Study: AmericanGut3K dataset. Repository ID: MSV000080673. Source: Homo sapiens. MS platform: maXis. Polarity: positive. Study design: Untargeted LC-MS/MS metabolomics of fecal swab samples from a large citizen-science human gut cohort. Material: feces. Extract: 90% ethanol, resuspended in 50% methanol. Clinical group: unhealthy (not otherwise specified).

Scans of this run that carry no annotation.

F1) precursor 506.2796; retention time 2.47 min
89.058 12
133.084 14
177.107 5
221.138 5
245.189 3
287.097 7
309.206 2
327.199 100
328.201 13
329.207 3
349.179 5
423.222 2
487.173 6
506.281 14

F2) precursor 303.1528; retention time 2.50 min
97.020 16
114.052 68
135.075 10
140.090 10
164.103 18
174.074 100
180.096 10
182.069 24
196.081 10
197.140 17
237.084 18
247.120 15
256.106 10
287.102 10

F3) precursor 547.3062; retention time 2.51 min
126.052 27
138.053 12
154.051 9
186.076 15
204.086 100
205.086 11
287.101 25
327.209 10
331.167 9
445.090 8
469.173 10
513.653 11
527.164 8
545.230 38

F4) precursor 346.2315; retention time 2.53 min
89.058 39
90.061 3
133.084 40
134.087 4
177.110 17
178.114 2
221.136 5
239.145 3
283.175 4
327.200 100
328.203 28
329.205 5
344.226 5

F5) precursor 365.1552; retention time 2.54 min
155.122 2
156.105 2
182.083 3
194.020 2
201.086 1
252.107 2
263.013 1
317.061 2
319.153 2
321.124 3
336.088 2
363.102 2
363.160 17
365.156 100

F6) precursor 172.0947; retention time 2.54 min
83.084 7
97.063 4
122.033 11
126.089 81
130.007 4
130.058 5
148.016 4
153.021 6
161.014 5
161.061 6
170.067 13
172.094 100

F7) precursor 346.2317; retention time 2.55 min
89.058 29
133.084 34
134.087 3
177.110 16
178.113 2
221.136 4
239.147 3
283.173 3
327.200 100
328.203 25
329.205 5
344.226 6

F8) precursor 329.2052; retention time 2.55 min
89.058 90
90.062 5
133.084 100
134.087 10
177.110 37
178.113 5
221.136 8
239.147 6
283.173 6
327.200 86
329.205 4

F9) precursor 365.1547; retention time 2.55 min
118.066 2
141.072 2
147.113 2
158.115 2
185.061 2
233.068 2
251.034 2
251.156 2
305.153 10
318.912 2
363.102 2
363.161 82
365.155 100

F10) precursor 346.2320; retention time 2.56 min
89.058 28
133.084 35
134.087 3
177.110 16
178.114 2
221.136 4
239.147 3
283.172 3
327.200 100
328.203 26
329.206 5
344.226 6

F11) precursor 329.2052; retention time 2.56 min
87.042 2
89.058 97
90.061 6
133.084 100
134.087 12
177.110 40
178.114 6
221.136 8
222.140 2
239.147 6
283.173 7
327.199 93
329.206 4

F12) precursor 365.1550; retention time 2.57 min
305.155 12
363.161 100
365.157 12
